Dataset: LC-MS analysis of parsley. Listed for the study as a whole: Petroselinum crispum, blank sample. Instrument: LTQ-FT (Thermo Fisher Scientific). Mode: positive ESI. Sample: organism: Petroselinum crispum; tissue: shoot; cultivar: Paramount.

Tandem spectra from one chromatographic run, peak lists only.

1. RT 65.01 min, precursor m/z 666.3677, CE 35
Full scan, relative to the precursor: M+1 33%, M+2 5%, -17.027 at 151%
307.1803 (245)
468.9791 (313)
486.6744 (247)
488.2674 (295)
542.6888 (181)
589.3700 (174)
590.3799 (205)
597.6502 (198)
623.6592 (185)
630.7829 (326)
631.3988 (399)
634.3813 (779)
647.7337 (749)
648.5335 (999)

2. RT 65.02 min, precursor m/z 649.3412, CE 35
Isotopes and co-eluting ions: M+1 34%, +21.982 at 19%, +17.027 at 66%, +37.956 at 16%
271.1760 (61)
483.0874 (106)
484.3671 (71)
495.3365 (164)
525.3354 (137)
568.2539 (53)
576.4833 (58)
605.4743 (75)
613.5803 (64)
614.4084 (69)
617.2970 (999)
618.2573 (458)
631.4736 (310)
632.4919 (167)

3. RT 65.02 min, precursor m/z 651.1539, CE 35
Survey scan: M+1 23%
271.0745 (999)
433.1424 (61)
519.2626 (603)
565.1454 (56)
618.1854 (40)

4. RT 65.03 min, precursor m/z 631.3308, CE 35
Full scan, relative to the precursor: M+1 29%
215.2059 (246)
233.1927 (229)
305.2267 (205)
307.3131 (793)
323.2881 (270)
341.3564 (263)
349.4020 (361)
391.3208 (165)
415.3536 (945)
433.2533 (634)
451.3326 (999)
469.3497 (412)
599.2949 (266)
613.3541 (287)

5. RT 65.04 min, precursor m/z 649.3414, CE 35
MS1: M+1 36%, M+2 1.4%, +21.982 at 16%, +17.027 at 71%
290.3146 (38)
328.1374 (37)
483.3983 (103)
495.3843 (55)
525.3087 (32)
557.4953 (37)
599.5461 (31)
613.1143 (45)
616.2707 (999)
617.3145 (935)
630.6112 (67)
631.3686 (183)

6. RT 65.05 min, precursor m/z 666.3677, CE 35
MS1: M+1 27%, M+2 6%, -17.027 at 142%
325.2718 (405)
433.4643 (172)
469.3893 (999)
486.9090 (536)
573.6091 (296)
622.3333 (211)
630.3426 (452)
631.2209 (202)
631.9979 (196)
633.5678 (299)
634.3248 (549)
639.6420 (167)
647.8857 (452)
648.5698 (715)

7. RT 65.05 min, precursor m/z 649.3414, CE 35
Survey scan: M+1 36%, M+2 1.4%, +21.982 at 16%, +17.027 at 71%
474.7111 (37)
483.2003 (100)
487.4091 (40)
495.4328 (45)
496.3406 (76)
519.8231 (44)
525.4902 (56)
606.4654 (40)
614.3828 (50)
617.3203 (999)
618.2689 (380)
619.0725 (63)
631.3670 (132)
632.4827 (136)

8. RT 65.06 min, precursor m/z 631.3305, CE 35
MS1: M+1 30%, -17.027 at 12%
215.1122 (234)
307.3003 (839)
323.3176 (224)
341.2789 (276)
349.3950 (294)
359.3178 (310)
377.2776 (224)
391.3147 (252)
397.3472 (226)
415.4341 (834)
433.3723 (564)
451.3862 (999)
469.3481 (305)
613.4216 (283)

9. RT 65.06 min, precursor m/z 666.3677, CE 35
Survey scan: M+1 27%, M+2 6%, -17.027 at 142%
287.0717 (155)
457.0972 (136)
469.5533 (509)
533.4316 (156)
537.4650 (130)
621.0873 (213)
622.4356 (139)
623.1957 (202)
635.3248 (283)
646.0972 (160)
647.4290 (160)
649.3862 (999)
651.4333 (302)
657.9528 (132)

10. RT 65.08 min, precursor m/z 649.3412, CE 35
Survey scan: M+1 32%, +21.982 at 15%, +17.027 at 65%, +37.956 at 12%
616.3022 (999)
617.3062 (618)
631.4018 (89)

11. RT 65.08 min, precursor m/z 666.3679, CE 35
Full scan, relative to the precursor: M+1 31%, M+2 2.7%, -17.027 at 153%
325.2169 (467)
469.4166 (999)
550.9096 (297)
603.5618 (247)
609.5707 (308)
620.0942 (271)
625.0108 (281)
631.2787 (285)
633.3901 (252)
634.3104 (961)
635.3981 (276)
638.2292 (329)
647.6393 (637)
648.4797 (880)

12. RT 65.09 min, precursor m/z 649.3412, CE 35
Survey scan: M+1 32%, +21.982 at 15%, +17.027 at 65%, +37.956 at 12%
483.2316 (110)
484.2191 (43)
495.3373 (45)
496.2825 (51)
525.4741 (41)
587.3278 (35)
606.4548 (38)
615.4745 (33)
616.7076 (90)
617.3130 (999)
618.3658 (416)
624.7843 (42)
631.3560 (125)
632.4165 (47)

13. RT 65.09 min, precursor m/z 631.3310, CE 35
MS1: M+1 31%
215.1326 (222)
305.1949 (161)
307.2933 (769)
323.3172 (292)
341.3338 (271)
349.3829 (291)
359.3608 (136)
377.3569 (196)
391.3895 (171)
415.3638 (689)
433.3300 (586)
451.2925 (999)
469.3925 (312)
613.4030 (168)

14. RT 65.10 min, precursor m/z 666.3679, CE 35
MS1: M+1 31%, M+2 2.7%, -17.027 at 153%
325.0764 (128)
451.3425 (97)
467.2324 (93)
495.9129 (116)
509.3595 (230)
523.3251 (141)
621.5584 (100)
631.0223 (230)
632.3963 (192)
635.2979 (262)
647.0869 (186)
649.3299 (999)
651.5063 (159)
657.9169 (186)

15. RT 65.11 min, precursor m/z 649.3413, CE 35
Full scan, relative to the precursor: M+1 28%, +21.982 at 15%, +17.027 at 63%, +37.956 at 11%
616.2512 (999)
617.2676 (383)

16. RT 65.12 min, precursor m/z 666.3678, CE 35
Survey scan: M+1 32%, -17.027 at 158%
215.1053 (118)
325.2228 (139)
469.3964 (454)
523.7446 (113)
534.5872 (105)
595.0765 (121)
603.3399 (124)
609.8121 (178)
631.3167 (460)
633.7347 (427)
634.4077 (999)
648.0487 (756)
648.7748 (242)
650.2410 (190)

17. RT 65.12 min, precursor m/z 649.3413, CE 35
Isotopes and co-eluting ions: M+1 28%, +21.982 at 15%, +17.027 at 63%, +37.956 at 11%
483.3489 (39)
494.7465 (42)
616.5026 (72)
617.3091 (999)
618.3031 (363)
631.5936 (113)

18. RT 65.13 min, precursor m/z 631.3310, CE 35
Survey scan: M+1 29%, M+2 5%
215.1976 (247)
233.2191 (237)
305.2393 (176)
307.2005 (805)
323.3378 (250)
341.3376 (284)
349.2629 (308)
359.4240 (152)
377.3798 (194)
415.2810 (844)
433.3735 (754)
451.3626 (999)
469.3160 (303)
613.2573 (225)

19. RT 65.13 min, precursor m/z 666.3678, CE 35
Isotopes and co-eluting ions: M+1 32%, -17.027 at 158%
371.3494 (162)
424.3528 (110)
473.2971 (174)
523.6180 (101)
535.3244 (127)
591.4546 (200)
616.5355 (128)
629.2816 (98)
631.5061 (100)
635.2687 (465)
639.6686 (150)
648.4634 (308)
649.4012 (999)
651.4272 (783)

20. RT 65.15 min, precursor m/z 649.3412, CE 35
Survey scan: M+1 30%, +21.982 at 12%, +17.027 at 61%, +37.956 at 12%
616.2576 (999)
617.3129 (256)

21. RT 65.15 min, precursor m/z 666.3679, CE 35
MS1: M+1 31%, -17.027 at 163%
360.2423 (111)
378.3840 (119)
469.3383 (505)
558.2798 (117)
589.6510 (160)
601.8886 (112)
606.4730 (136)
615.5343 (115)
619.9028 (113)
630.9698 (350)
631.8218 (142)
634.3936 (999)
648.3358 (821)
649.4088 (251)

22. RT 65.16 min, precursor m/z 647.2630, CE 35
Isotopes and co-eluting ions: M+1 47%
493.3004 (32)
614.5016 (229)
615.3220 (999)

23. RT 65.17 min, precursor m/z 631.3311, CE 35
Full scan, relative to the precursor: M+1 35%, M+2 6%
215.1435 (306)
233.1689 (188)
305.3300 (205)
307.2283 (730)
323.3177 (269)
341.2727 (287)
349.2322 (333)
359.2928 (182)
391.4107 (205)
415.3835 (925)
433.3846 (662)
451.4020 (999)
469.3956 (373)
613.4265 (202)

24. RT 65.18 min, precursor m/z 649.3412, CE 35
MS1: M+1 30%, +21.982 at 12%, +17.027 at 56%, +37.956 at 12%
616.3026 (999)
617.3783 (232)

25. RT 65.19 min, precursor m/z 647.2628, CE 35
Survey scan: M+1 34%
493.3060 (39)
614.4739 (215)
615.3320 (999)

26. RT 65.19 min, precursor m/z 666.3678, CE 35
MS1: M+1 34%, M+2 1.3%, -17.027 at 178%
315.9569 (58)
435.2067 (69)
469.1450 (187)
480.3320 (57)
533.7651 (65)
573.4108 (104)
604.2803 (69)
612.4653 (99)
629.6613 (58)
631.0321 (155)
634.1676 (999)
647.0651 (90)
648.3448 (439)
649.1742 (70)

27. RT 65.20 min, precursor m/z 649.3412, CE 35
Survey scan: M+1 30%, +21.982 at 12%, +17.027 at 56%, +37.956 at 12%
617.2585 (999)
618.3373 (230)

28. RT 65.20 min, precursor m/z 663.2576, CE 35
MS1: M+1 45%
305.1802 (32)
587.4641 (126)
603.4500 (34)
631.1365 (999)
645.2861 (39)

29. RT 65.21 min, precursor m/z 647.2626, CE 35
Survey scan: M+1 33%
493.4103 (41)
614.4858 (213)
615.3151 (999)

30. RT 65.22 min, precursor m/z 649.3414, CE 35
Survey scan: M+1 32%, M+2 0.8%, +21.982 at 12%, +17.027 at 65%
616.2519 (999)
617.3152 (198)

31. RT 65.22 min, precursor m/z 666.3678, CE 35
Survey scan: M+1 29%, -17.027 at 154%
325.0468 (130)
378.3873 (91)
392.2112 (94)
469.5175 (126)
590.4095 (138)
604.4809 (143)
629.9022 (194)
634.2219 (999)
638.3052 (134)
646.1056 (90)
647.3641 (166)
648.3565 (322)
650.5505 (457)
658.1060 (92)

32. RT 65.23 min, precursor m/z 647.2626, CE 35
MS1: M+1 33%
493.1748 (36)
615.3215 (999)
616.2952 (297)

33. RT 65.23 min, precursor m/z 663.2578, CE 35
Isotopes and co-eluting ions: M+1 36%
497.2273 (37)
587.3862 (144)
630.3825 (176)
631.2801 (999)
645.4188 (36)

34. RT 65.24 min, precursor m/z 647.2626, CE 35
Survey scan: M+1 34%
493.3151 (33)
614.4448 (209)
615.3137 (999)

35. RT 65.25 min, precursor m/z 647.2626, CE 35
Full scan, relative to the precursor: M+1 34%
493.2450 (36)
615.2627 (999)
616.3034 (320)

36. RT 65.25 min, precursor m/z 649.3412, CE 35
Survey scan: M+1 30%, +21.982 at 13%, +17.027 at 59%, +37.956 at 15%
616.2703 (999)
617.3046 (205)

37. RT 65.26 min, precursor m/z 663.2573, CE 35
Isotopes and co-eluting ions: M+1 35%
305.2539 (33)
586.8399 (43)
587.5457 (98)
603.4207 (37)
630.5037 (234)
631.2862 (999)

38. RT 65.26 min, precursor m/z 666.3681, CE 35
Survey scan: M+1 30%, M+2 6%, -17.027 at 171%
468.8843 (205)
507.0492 (189)
606.2156 (135)
632.3174 (211)
633.9687 (999)
634.6130 (442)
637.2000 (198)
638.2883 (134)
647.1372 (180)
647.7875 (430)
648.4072 (644)
650.1447 (445)
650.8839 (193)
653.3780 (200)

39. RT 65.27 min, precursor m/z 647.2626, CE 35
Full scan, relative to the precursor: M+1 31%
493.2781 (37)
614.4910 (210)
615.3480 (999)

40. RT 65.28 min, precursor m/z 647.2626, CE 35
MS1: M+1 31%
493.2853 (42)
615.2994 (999)
616.3136 (341)

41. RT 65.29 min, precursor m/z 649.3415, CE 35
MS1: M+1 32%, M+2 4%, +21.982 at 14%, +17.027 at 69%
615.6190 (117)
616.3384 (999)
617.3638 (342)

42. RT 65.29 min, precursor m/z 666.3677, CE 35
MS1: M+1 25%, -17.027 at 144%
370.1379 (118)
500.2214 (91)
590.5303 (239)
615.3969 (271)
627.2950 (102)
628.8870 (115)
634.1756 (999)
638.3753 (253)
639.1208 (87)
647.4295 (399)
648.3677 (302)
650.3139 (603)
651.1753 (95)
653.3489 (161)

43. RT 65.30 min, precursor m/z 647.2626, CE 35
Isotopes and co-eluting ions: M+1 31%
493.3287 (35)
614.4407 (224)
615.3920 (999)

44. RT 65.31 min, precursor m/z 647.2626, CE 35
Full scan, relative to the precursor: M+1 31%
493.2449 (37)
615.2919 (999)
616.2955 (350)

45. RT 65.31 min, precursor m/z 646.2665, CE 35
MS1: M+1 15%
613.3967 (118)
614.2837 (999)

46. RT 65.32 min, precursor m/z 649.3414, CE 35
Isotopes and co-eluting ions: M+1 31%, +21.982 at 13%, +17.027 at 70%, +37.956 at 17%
616.2637 (999)
617.3055 (389)

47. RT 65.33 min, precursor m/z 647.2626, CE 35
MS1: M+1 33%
493.3242 (35)
614.5583 (269)
615.3570 (999)

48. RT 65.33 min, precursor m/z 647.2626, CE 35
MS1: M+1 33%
493.2290 (38)
615.3052 (999)
616.3067 (344)

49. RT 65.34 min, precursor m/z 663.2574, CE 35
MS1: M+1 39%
305.2096 (31)
587.3769 (130)
603.4652 (45)
630.4084 (182)
631.2789 (999)
645.3619 (34)

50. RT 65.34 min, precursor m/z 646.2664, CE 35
613.5333 (151)
614.3135 (999)

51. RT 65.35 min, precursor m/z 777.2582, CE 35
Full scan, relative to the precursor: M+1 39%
271.0562 (999)
433.1113 (74)
475.1855 (45)
501.1910 (31)
519.2104 (772)
529.3388 (45)
691.2669 (66)

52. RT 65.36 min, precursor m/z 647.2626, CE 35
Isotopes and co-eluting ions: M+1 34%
493.2883 (35)
614.4756 (230)
615.3258 (999)

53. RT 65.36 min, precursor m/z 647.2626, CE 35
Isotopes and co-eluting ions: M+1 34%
493.2454 (33)
615.3024 (999)
616.3313 (298)

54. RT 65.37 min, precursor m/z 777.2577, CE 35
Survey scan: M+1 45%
271.0852 (999)
433.1667 (65)
475.1842 (35)
519.2465 (742)
529.2991 (54)
691.1818 (62)

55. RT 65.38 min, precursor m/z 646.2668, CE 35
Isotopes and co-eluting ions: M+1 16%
614.2198 (999)

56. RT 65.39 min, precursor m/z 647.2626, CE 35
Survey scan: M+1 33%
493.2295 (38)
614.4290 (194)
615.3441 (999)

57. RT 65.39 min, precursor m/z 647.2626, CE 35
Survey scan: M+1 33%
493.1831 (32)
615.3201 (999)
616.3773 (322)

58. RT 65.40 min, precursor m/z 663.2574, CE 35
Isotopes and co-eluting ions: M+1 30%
305.1840 (35)
497.3208 (31)
587.4045 (135)
603.3925 (36)
630.4506 (235)
631.3078 (999)
645.4154 (34)

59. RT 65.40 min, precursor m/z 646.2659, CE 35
613.5793 (159)
614.3122 (999)

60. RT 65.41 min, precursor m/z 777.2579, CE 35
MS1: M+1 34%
271.1315 (999)
433.1507 (45)
475.2487 (43)
519.1586 (710)
529.3718 (40)
691.2243 (60)
